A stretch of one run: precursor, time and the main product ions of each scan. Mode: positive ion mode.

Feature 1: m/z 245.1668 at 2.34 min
mz <- c(86.0559, 118.0302, 120.0464, 130.0320, 131.0407, 132.0478, 143.0419, 144.0500, 146.0303, 156.0511, 157.0595, 158.0659, 167.0454, 168.0529, 169.0584, 170.0693, 171.0765, 172.0849, 173.0890, 182.0706, 183.0751, 228.0798)
intensity <- c(76, 6, 7, 31, 10, 12, 8, 15, 9, 16, 46, 12, 58, 55, 8, 35, 46, 80, 7, 100, 11, 13)

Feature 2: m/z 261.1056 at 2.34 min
mz <- c(68.0049, 84.0401, 86.0194, 91.0144, 98.9371, 103.0168, 114.0193, 116.9512, 120.0465, 121.0494, 124.0291, 130.0329, 134.9644, 152.0280, 158.0669, 160.0838, 168.0527, 170.0413, 170.0694, 187.0973, 215.0958, 261.1045)
intensity <- c(6, 4, 11, 8, 20, 11, 3, 7, 100, 5, 3, 3, 4, 3, 4, 16, 3, 23, 14, 13, 6, 3)

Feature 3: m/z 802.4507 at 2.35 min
mz <- c(84.0402, 147.0471, 181.1085, 183.1235, 233.1096, 244.1101, 245.1139, 261.1056, 281.1804, 283.0899, 299.1932, 300.1974, 396.2509, 407.1831, 417.2406, 504.2412, 505.2449, 531.3270, 559.3208, 560.3245, 603.3135, 802.4492)
intensity <- c(4, 4, 3, 3, 5, 100, 11, 8, 4, 3, 9, 3, 3, 7, 2, 29, 8, 4, 17, 7, 4, 59)

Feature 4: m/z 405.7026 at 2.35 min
mz <- c(70.0214, 84.0398, 91.0152, 119.0142, 120.0462, 129.0693, 130.0178, 136.0438, 137.0472, 147.0138, 147.0462, 181.0711, 187.0830, 222.1011, 227.0822, 239.1307, 240.1156, 244.1102, 245.1107, 369.1833, 387.1937, 391.1868)
intensity <- c(6, 5, 7, 10, 10, 17, 9, 100, 9, 11, 19, 12, 4, 4, 9, 8, 7, 52, 11, 4, 5, 5)

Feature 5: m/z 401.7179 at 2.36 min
mz <- c(70.0211, 84.0395, 129.0693, 130.0170, 136.0434, 147.0464, 155.0888, 181.1075, 182.1048, 183.1234, 200.1159, 227.0814, 233.1079, 244.1097, 245.1127, 247.1248, 261.1057, 281.1805, 282.1674, 288.1877, 299.1931, 396.2513)
intensity <- c(38, 31, 33, 28, 66, 66, 9, 25, 12, 16, 10, 25, 31, 100, 12, 10, 16, 27, 11, 15, 38, 13)

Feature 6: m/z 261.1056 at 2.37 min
mz <- c(68.0049, 70.0210, 84.0399, 86.0193, 91.0148, 98.9373, 103.0169, 110.0350, 114.0196, 116.9515, 120.0464, 121.0495, 130.0331, 134.9640, 152.0294, 160.0842, 168.0533, 170.0416, 170.0694, 187.0974, 215.0956, 261.1050)
intensity <- c(5, 4, 7, 13, 5, 19, 13, 3, 6, 9, 100, 6, 3, 3, 3, 14, 3, 34, 14, 11, 7, 5)

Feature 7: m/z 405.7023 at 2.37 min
mz <- c(70.0210, 84.0398, 91.0150, 119.0147, 120.0462, 129.0694, 130.0172, 136.0436, 137.0467, 147.0137, 147.0462, 181.0710, 187.0824, 227.0821, 239.1312, 240.1153, 244.1095, 245.1120, 292.1140, 369.1831, 387.1939, 391.1880)
intensity <- c(8, 7, 8, 12, 11, 17, 8, 100, 10, 13, 21, 11, 5, 10, 10, 10, 50, 10, 3, 4, 3, 6)

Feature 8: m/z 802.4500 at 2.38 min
mz <- c(84.0399, 129.0694, 147.0467, 181.1083, 183.1245, 233.1078, 244.1098, 245.1136, 261.1060, 281.1788, 283.0897, 299.1926, 396.2524, 407.1850, 460.2526, 504.2404, 505.2437, 531.3235, 559.3214, 560.3235, 603.3156, 802.4480)
intensity <- c(6, 3, 4, 4, 3, 4, 100, 12, 11, 4, 4, 11, 4, 6, 2, 30, 10, 3, 17, 8, 4, 61)

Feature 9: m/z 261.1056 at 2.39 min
mz <- c(68.0047, 84.0401, 86.0197, 91.0150, 98.9373, 103.0168, 114.0196, 116.9510, 120.0466, 121.0498, 126.0096, 131.0161, 153.0371, 160.0836, 169.0334, 170.0415, 170.0693, 171.0448, 187.0984, 215.0969, 233.1084, 261.1051)
intensity <- c(5, 3, 19, 4, 10, 11, 15, 4, 100, 7, 2, 3, 3, 5, 5, 53, 11, 3, 5, 3, 4, 7)

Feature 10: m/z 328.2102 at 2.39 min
mz <- c(70.0210, 71.0245, 72.0373, 84.0398, 86.0562, 91.0152, 98.0218, 110.0349, 120.0471, 129.0685, 130.0317, 132.0699, 136.0436, 147.0826, 169.1063, 170.1097, 183.1235, 185.1394, 197.1029, 229.1336, 230.1365, 244.1459)
intensity <- c(42, 2, 7, 3, 6, 1, 3, 4, 3, 3, 2, 2, 8, 1, 11, 2, 10, 2, 3, 100, 8, 2)

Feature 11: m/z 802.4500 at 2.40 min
mz <- c(147.0452, 233.1077, 244.1098, 245.1138, 261.1062, 280.0804, 281.0856, 282.0802, 283.0906, 299.1927, 359.0811, 377.0903, 396.2521, 407.1851, 410.1453, 504.2419, 505.2431, 531.3275, 559.3242, 560.3216, 603.3100, 802.4483)
intensity <- c(3, 2, 52, 6, 10, 100, 9, 2, 6, 5, 4, 5, 2, 4, 6, 16, 5, 4, 9, 3, 3, 32)

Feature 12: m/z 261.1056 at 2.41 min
mz <- c(68.0053, 86.0195, 91.0146, 93.0308, 98.9374, 103.0170, 114.0197, 120.0465, 121.0501, 126.0093, 131.0167, 136.0440, 141.0345, 148.0458, 153.0369, 158.0035, 169.0336, 170.0413, 170.0692, 171.0446, 233.1077, 261.1056)
intensity <- c(3, 21, 4, 2, 3, 11, 20, 100, 6, 3, 4, 2, 2, 2, 2, 2, 7, 67, 8, 3, 4, 8)

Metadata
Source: Paenibacillus
Mass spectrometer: impact HD
Medium: BHI
Time: 96 h
Material: bacterial culture extract
Study: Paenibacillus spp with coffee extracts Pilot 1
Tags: Paenibacillus, Coffee
